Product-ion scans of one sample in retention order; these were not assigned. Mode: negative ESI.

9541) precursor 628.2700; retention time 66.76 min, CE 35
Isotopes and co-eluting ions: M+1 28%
Top: m/z 355.308
High: m/z 272.175
Mid: m/z 556.611 581.970 610.267
Low: m/z 557.433 584.810 599.231 609.651

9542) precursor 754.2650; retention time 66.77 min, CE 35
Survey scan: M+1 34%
Top: m/z 710.277 736.153
High: m/z 276.120 578.353 692.441
Mid: m/z 240.140 320.077 478.251 496.146 517.363 565.466 592.474 614.457 636.413 656.399 658.493 744.798
Low: m/z 424.175 617.861 624.528 672.864 674.236

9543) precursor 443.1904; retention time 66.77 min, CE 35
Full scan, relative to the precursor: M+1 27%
Top: m/z 383.126 401.301
High: m/z 245.296 255.199 259.182 277.197 313.221 397.264
Mid: m/z 199.145 219.078 281.168 285.228 293.127 346.956 359.214 362.341 371.202 399.305 406.664 407.363 424.882
Low: m/z 279.157

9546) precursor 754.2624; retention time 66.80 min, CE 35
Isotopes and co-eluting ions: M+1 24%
Top: m/z 692.431 710.247 736.107
High: m/z 276.138 320.175 592.471
Mid: m/z 240.031 287.025 424.423 442.423 496.198 509.118 635.878 636.517 638.489 662.535 674.405 680.300 707.353 717.837 719.275 731.902

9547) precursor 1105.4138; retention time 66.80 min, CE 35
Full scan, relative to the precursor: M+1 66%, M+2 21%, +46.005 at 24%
Top: m/z 909.456
High: m/z 1057.283 1087.425
Mid: m/z 713.282 767.557 861.405 891.386 963.281 1009.631 1069.563
Low: m/z 712.285 911.272

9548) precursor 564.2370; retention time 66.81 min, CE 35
Top: m/z 270.140
High: m/z 269.063 432.229 546.220
Mid: m/z 311.113 312.211 392.397 420.227 431.319 444.308 477.327 502.361 510.312 519.983 528.198 547.186
Low: m/z 395.719 468.552

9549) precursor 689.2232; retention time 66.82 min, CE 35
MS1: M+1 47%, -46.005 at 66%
Top: m/z 506.215 581.091 670.630
High: m/z 272.119 308.192 386.121 448.175 465.274 507.519 512.219 542.624 545.102 550.807 604.706 626.575 627.286 631.203 639.719 643.192 645.574 653.228 667.358

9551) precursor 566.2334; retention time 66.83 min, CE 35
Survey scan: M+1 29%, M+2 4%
Top: m/z 306.103 308.139
High: m/z 324.108 522.329 548.127
Mid: m/z 178.189 179.098 210.074 254.105 272.031 400.128 469.485 470.426 471.451 486.449 536.403 545.471
Low: m/z 412.273 437.534 468.438 530.126 535.620

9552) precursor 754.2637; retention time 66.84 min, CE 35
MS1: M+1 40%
Top: m/z 276.141 710.436 736.180
High: m/z 320.021 636.225 692.430 709.836
Mid: m/z 240.146 345.832 433.057 460.185 512.344 578.642 588.108 592.411 610.244 618.225 650.413 674.483 680.443 708.080 731.153

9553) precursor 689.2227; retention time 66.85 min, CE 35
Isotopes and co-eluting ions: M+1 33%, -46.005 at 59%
Top: m/z 308.283 422.242 670.815
High: m/z 210.203 254.180 326.929 392.277 427.279 431.242 522.041 545.301 561.966 581.331 625.497 627.339 635.342 645.608 646.645 651.278 653.132 655.376 667.451

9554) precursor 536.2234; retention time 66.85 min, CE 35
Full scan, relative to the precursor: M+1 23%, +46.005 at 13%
Top: m/z 290.109 308.194 500.318
High: m/z 254.203 438.242
Mid: m/z 328.308 342.150 354.229 384.176 407.422 411.416 412.942 439.779 474.312 476.294 482.315 491.223 492.368 498.239 517.392 518.339 519.195

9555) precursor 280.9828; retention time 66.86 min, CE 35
Top: m/z 234.960 237.017 263.241 265.095
High: m/z 194.913 253.152
Mid: m/z 161.882 208.191 236.135 239.298
Low: m/z 189.068 205.189 249.280

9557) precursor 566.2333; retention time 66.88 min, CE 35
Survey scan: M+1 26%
Top: m/z 306.082 308.109
High: m/z 522.433 548.378
Mid: m/z 254.020 257.131 272.176 323.930 340.412 445.794 468.485 470.426 474.455 512.430 546.181 547.727 551.592
Low: m/z 210.016 226.028 403.377 490.392 504.206

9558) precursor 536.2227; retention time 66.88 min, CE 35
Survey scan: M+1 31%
Top: m/z 254.170 308.140
High: m/z 290.092 372.162 456.173 482.446 492.275 500.454 518.152
Mid: m/z 161.828 179.184 236.184 280.250 287.824 354.298 390.199 391.106 407.202 433.374 440.305 491.403 499.555

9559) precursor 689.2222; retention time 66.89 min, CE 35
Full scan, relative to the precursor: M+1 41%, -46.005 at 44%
Top: m/z 308.049
High: m/z 254.217 407.247 413.857 581.065 589.376 629.458 642.834 643.464 652.201 653.732 667.036 670.754 671.518
Mid: m/z 309.022 362.440 513.100 549.770 603.479 627.622 634.372 644.824

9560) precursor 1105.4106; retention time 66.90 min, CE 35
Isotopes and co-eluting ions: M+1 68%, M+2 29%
Top: m/z 909.352
High: m/z 861.377 1057.427 1087.271
Mid: m/z 713.500 891.394 963.375 1069.309
Low: m/z 733.563 929.287 1039.353

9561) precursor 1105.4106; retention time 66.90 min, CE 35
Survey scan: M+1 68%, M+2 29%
Top: m/z 910.346
High: m/z 892.275 909.450 1058.367 1088.241
Mid: m/z 862.401 912.326 924.190 964.320 1070.349 1087.331
Low: m/z 864.293 891.311 911.244

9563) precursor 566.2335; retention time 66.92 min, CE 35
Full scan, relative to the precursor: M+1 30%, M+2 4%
Top: m/z 306.051 308.185
High: m/z 254.215 324.135 469.406 522.472 548.417
Mid: m/z 216.965 269.831 271.291 272.115 288.297 470.483 504.177 512.390 519.410 520.442 528.411 547.620
Low: m/z 215.122 509.620

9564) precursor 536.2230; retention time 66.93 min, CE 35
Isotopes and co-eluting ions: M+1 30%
Top: m/z 254.093 290.102 308.138
High: m/z 440.373 456.390 492.278 500.278 517.987
Mid: m/z 167.026 179.015 272.187 278.242 342.277 350.819 371.398 389.814 406.838 417.284 429.961 444.107 457.543 482.341

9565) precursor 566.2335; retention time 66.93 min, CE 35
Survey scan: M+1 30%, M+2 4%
Top: m/z 306.202 307.030 308.109 523.380 549.591
High: m/z 291.021 309.200 323.924 399.208 471.447 487.666 493.364 495.933 513.457 521.109 527.163 547.407 550.356
Mid: m/z 272.088 325.216 443.795 505.499

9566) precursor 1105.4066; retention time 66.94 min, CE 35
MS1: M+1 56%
Top: m/z 909.428
High: m/z 891.437 1057.294 1087.251
Mid: m/z 713.336 861.528 963.214 1069.362
Low: m/z 911.443

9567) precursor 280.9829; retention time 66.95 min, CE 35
Top: m/z 235.027 237.063 263.189 265.037
High: m/z 253.038
Mid: m/z 137.159 186.125 201.013 205.053 206.249 209.171 213.142 225.228 248.762
Low: m/z 127.887 160.964 239.237

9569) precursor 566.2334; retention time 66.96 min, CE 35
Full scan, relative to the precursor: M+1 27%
Top: m/z 272.132 306.069 307.085 523.288
High: m/z 254.145 308.189 309.102 412.860 423.371 437.720 469.271 482.020 516.557 520.789 521.524 547.458
Mid: m/z 179.005 447.316 471.527 477.225 548.513 549.246

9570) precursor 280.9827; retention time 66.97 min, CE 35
Top: m/z 234.932 237.140 263.147 265.193
High: m/z 239.150
Mid: m/z 116.127 137.076 164.984 180.946 197.205 213.021 217.901 219.181 238.240 253.003
Low: m/z 179.135 266.336 277.113

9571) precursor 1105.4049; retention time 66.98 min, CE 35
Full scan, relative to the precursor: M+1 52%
Top: m/z 910.397
High: m/z 909.400 964.225 1058.465 1088.275
Mid: m/z 714.364 862.514 873.784 891.413 892.386 894.046 1057.694 1070.302
Low: m/z 713.395 912.446 1087.201

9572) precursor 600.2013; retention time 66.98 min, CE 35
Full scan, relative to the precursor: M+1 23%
Top: m/z 308.084
Mid: m/z 254.001 290.106 307.241
Low: m/z 272.178 577.675

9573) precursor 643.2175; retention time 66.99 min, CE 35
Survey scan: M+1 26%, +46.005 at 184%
Top: m/z 523.140
High: m/z 461.213 491.216
Mid: m/z 207.024 233.222 327.126 341.057 371.091 545.271 547.252 583.199 613.383
Low: m/z 308.230 478.695 507.370 551.890 581.425

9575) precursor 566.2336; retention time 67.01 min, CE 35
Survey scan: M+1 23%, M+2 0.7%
Top: m/z 306.219 308.089 523.266 549.339
High: m/z 217.063 249.041 272.175 273.101 307.047 309.103 324.075 343.270 368.427 456.064 469.207 470.103 520.828 521.449 538.012
Mid: m/z 398.951 471.510 481.250

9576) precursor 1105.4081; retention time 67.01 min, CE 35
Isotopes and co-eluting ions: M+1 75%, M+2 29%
Top: m/z 909.319 910.315
High: m/z 892.327 1088.323
Mid: m/z 712.438 714.452 767.266 861.388 862.280 891.395 963.405 964.339 1057.601 1058.373 1070.460 1087.286
Low: m/z 768.589

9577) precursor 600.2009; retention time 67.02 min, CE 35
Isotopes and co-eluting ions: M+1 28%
Top: m/z 308.059
Mid: m/z 254.021 272.254 564.282
Low: m/z 290.317 309.095

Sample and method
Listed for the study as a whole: Petroselinum crispum, blank sample
Acquired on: LTQ-FT (Thermo Fisher Scientific)
This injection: cultivar: Paramount; treatment: cultivation shelf grown, 34S labeled; organism: Petroselinum crispum; tissue: root
Title: LC-MS analysis of parsley
Accession: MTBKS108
